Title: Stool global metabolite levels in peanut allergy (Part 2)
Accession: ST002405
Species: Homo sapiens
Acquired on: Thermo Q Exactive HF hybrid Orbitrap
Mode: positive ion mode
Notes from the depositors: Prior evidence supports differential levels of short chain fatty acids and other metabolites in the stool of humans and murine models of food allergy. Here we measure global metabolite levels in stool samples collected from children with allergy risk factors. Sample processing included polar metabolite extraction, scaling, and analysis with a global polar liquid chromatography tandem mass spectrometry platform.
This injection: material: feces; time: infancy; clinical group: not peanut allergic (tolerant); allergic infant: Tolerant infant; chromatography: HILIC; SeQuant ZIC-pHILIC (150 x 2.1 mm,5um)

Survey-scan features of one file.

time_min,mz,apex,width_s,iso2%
3.54,440.2988,1.2e5,14,-
3.54,409.2448,1.1e5,12,-
3.58,368.2170,7.7e5,12,-
3.58,222.1129,6.9e5,12,-
3.58,271.1653,6.7e5,14,-
3.58,286.1217,6.2e5,19,-
3.58,198.1128,5.6e5,18,-
3.58,315.1384,5.4e5,8,-
3.58,215.1392,4.8e5,20,-
3.58,307.1662,4.4e5,11,-
3.58,411.3321,4.0e5,6,-
3.58,635.3398,3.7e5,17,-
3.58,325.1744,3.5e5,20,-
3.58,200.1286,2.8e5,12,-
3.58,609.3307,2.6e5,12,-
3.58,209.1176,2.3e5,17,-
3.58,607.3172,2.2e5,10,-
3.58,257.1489,2.2e5,23,-
3.58,201.1126,2.2e5,8,-
3.58,360.1913,2.0e5,27,-
3.58,275.1613,2.0e5,15,-
3.58,764.4536,1.9e5,16,-
3.58,373.2441,1.8e5,10,-
3.58,427.3229,1.7e5,10,-
3.58,309.1820,1.7e5,19,-
3.58,336.2157,1.6e5,12,-
3.58,372.1577,1.6e5,19,-
3.58,291.1689,1.4e5,12,-
3.58,225.1485,1.2e5,22,-
3.58,434.2559,1.2e5,18,-
3.58,500.3571,1.2e5,12,-
3.58,288.1802,1.2e5,18,-
3.58,281.1483,1.1e5,25,-
3.61,513.2989,3.4e5,13,-
3.61,325.1770,3.1e5,19,-
3.61,315.1360,3.0e5,15,-
3.61,307.1639,2.5e5,19,-
3.61,312.1904,2.3e5,23,-
3.61,274.1285,2.1e5,17,-
3.61,309.1795,1.7e5,18,-
